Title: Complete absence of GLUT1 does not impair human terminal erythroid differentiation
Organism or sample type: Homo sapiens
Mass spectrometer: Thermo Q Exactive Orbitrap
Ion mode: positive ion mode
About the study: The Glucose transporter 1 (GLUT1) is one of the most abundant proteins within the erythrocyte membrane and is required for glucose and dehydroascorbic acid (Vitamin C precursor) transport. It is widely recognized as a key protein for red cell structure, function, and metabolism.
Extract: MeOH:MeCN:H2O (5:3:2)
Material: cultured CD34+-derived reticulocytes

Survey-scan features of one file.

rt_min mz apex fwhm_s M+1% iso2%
4.04 158.9722 4.8e4 9 - -
4.04 66.4917 4.2e4 15 - -
4.04 231.8990 3.9e4 3 - -
4.04 138.9720 3.4e4 5 - -
4.04 121.9663 2.8e5 9 - -
4.04 200.9722 2.3e5 20 - -
4.04 161.9694 1.9e5 11 - -
4.04 151.9373 1.8e5 24 - -
4.04 142.9665 1.3e5 20 - -
4.04 172.9772 1.2e5 28 - -
4.04 152.9624 1.2e5 13 - -
4.04 90.9483 1.1e5 21 - -
4.04 181.9775 7.7e4 2 - -
4.04 147.9519 6.9e4 8 - -
4.04 127.4573 6.2e4 7 - -
4.04 167.9442 4.9e4 3 - -
4.05 286.8910 2.3e5 9 - -
4.05 117.9669 9.8e4 3 - -
4.05 314.8493 5.3e4 10 - -
4.05 179.9906 4.7e4 9 - -
4.05 137.4827 4.7e4 6 - -
4.05 152.4773 2.9e5 7 - -
4.05 234.9562 2.1e5 8 - -
4.05 163.9648 8.5e4 6 - -
4.05 244.9071 7.9e4 9 - -
4.05 127.9797 5.9e4 8 - -
4.05 117.9801 5.7e4 30 - -
4.05 224.9880 4.7e4 8 - -
4.06 171.9928 2.3e5 14 - -
4.06 110.9536 1.5e5 21 - -
4.06 276.8964 1.3e5 20 - -
4.06 135.9700 8.6e4 10 - -
4.06 215.4596 6.3e4 6 - -
4.06 267.9007 4.7e4 2 - -
4.06 123.9697 4.6e4 3 - -
4.06 83.4987 3.3e4 4 - -
4.06 137.9641 2.7e5 21 - -
4.06 136.4625 6.1e4 9 - -
4.06 231.9465 3.4e4 5 - -
4.07 125.4717 5.7e4 1 - -
4.07 94.5473 3.3e4 5 - -
4.08 87.5063 1.0e5 5 - -
4.08 177.0644 5.8e4 13 - -
4.08 116.9766 4.6e4 7 - -
4.08 149.9665 4.5e4 13 - -
4.08 166.4749 3.3e4 4 - -
4.09 311.4528 7.4e4 8 - -
4.09 173.9564 5.7e4 6 - -
4.09 135.9274 4.6e4 7 - -
4.09 97.0165 2.8e4 3 - -
4.09 84.9383 3.9e4 9 - -
4.09 254.8437 3.7e4 3 - -
4.09 184.8628 3.2e4 2 - -
4.09 137.9228 2.8e4 5 - -
4.10 199.9876 2.6e5 19 - -
4.10 86.0070 1.3e5 32 - -
4.10 190.9929 6.0e4 16 - -
4.10 184.9607 4.8e4 18 - -
4.10 313.9049 2.9e4 4 - -
4.10 191.9345 2.3e4 2 - -
4.11 86.5063 6.1e4 18 - -
4.11 345.8933 4.5e4 16 - -
4.11 89.0037 3.5e4 2 - -
4.11 102.0554 2.7e4 2 - -
4.11 129.9531 2.1e4 12 - -
4.13 140.9665 2.6e4 13 - -
4.13 84.9952 2.6e4 2 - -
4.13 238.9275 2.4e4 9 - -
4.13 159.9650 5.2e4 15 - -
4.13 127.4721 2.9e4 10 - -
4.13 254.0836 2.0e4 9 - -
4.14 117.9351 1.1e5 27 - -
4.14 204.0865 6.4e4 10 - -
4.14 358.4668 4.6e4 6 - -
4.14 267.9008 3.8e4 8 - -
4.14 129.9515 3.3e4 6 - -
4.14 202.1800 3.3e4 8 - -
4.14 161.0027 3.1e4 8 - -
4.14 138.9720 2.7e4 4 - -
4.14 94.9463 2.2e4 5 - -
4.14 662.0070 3.7e4 7 - -
4.14 132.5312 2.2e4 3 - -
4.14 526.9529 2.1e4 4 - -
4.15 301.4738 7.9e4 15 - -
4.15 236.9384 7.7e4 29 - -
4.15 348.9467 6.8e4 3 - -
4.15 702.2120 2.6e4 5 - -
4.15 184.8628 2.0e4 4 - -
4.16 156.9659 1.4e5 24 - -
4.16 145.9296 7.1e4 22 - -
4.16 328.4334 6.7e4 10 - -
4.16 101.0120 6.2e4 4 - -
4.16 261.4907 5.2e4 7 - -
4.16 351.4362 3.1e4 5 - -
4.16 210.9326 2.8e4 8 - -
4.16 285.9169 2.7e4 15 - -
4.16 170.9731 2.5e4 12 - -
4.16 141.9353 2.2e4 2 - -
4.16 274.9010 2.2e4 2 - -
4.16 117.1026 2.1e4 4 - -
